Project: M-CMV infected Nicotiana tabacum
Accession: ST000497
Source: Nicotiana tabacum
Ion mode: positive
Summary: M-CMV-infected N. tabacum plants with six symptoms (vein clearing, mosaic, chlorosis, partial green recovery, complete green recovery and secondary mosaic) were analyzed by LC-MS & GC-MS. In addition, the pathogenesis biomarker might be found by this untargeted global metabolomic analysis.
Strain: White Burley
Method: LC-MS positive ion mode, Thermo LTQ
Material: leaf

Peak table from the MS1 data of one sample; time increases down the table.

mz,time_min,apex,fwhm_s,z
346.2,5.72,2.5e4,8,-
618.8,5.72,2.3e4,7,1
903.6,5.72,2.0e4,3,-
122.8,5.72,1.8e4,6,-
607.7,5.72,1.7e4,3,-
740.0,5.72,1.6e4,2,-
776.4,5.72,1.4e4,4,-
287.3,5.72,1.4e4,5,-
765.9,5.72,1.3e4,3,-
811.1,5.72,1.3e4,3,-
608.6,5.72,1.2e4,5,-
311.4,5.73,6.0e4,2,1
825.8,5.73,5.2e4,5,1
427.5,5.73,3.3e4,2,1
773.8,5.73,2.6e4,3,1
305.3,5.73,2.6e4,9,-
816.7,5.73,2.0e4,3,-
758.7,5.73,1.9e4,7,-
682.6,5.73,1.9e4,2,-
913.2,5.73,1.9e4,6,-
703.6,5.73,1.8e4,3,-
896.1,5.73,1.6e4,7,-
870.8,5.73,1.2e4,1,-
651.8,5.73,1.2e4,5,-
337.4,5.73,1.1e4,5,-
317.4,5.73,5.9e4,2,1
834.1,5.73,5.7e4,3,1
740.4,5.73,4.7e4,1,1
890.6,5.73,4.3e4,10,1
882.0,5.73,4.2e4,10,-
880.8,5.73,3.9e4,3,-
946.2,5.73,3.1e4,3,-
851.7,5.73,2.4e4,5,-
906.4,5.73,2.2e4,4,-
924.0,5.73,2.1e4,10,-
859.5,5.73,2.0e4,6,-
893.8,5.73,1.9e4,3,-
812.9,5.73,1.9e4,5,-
990.9,5.73,1.8e4,4,-
857.9,5.73,1.8e4,6,-
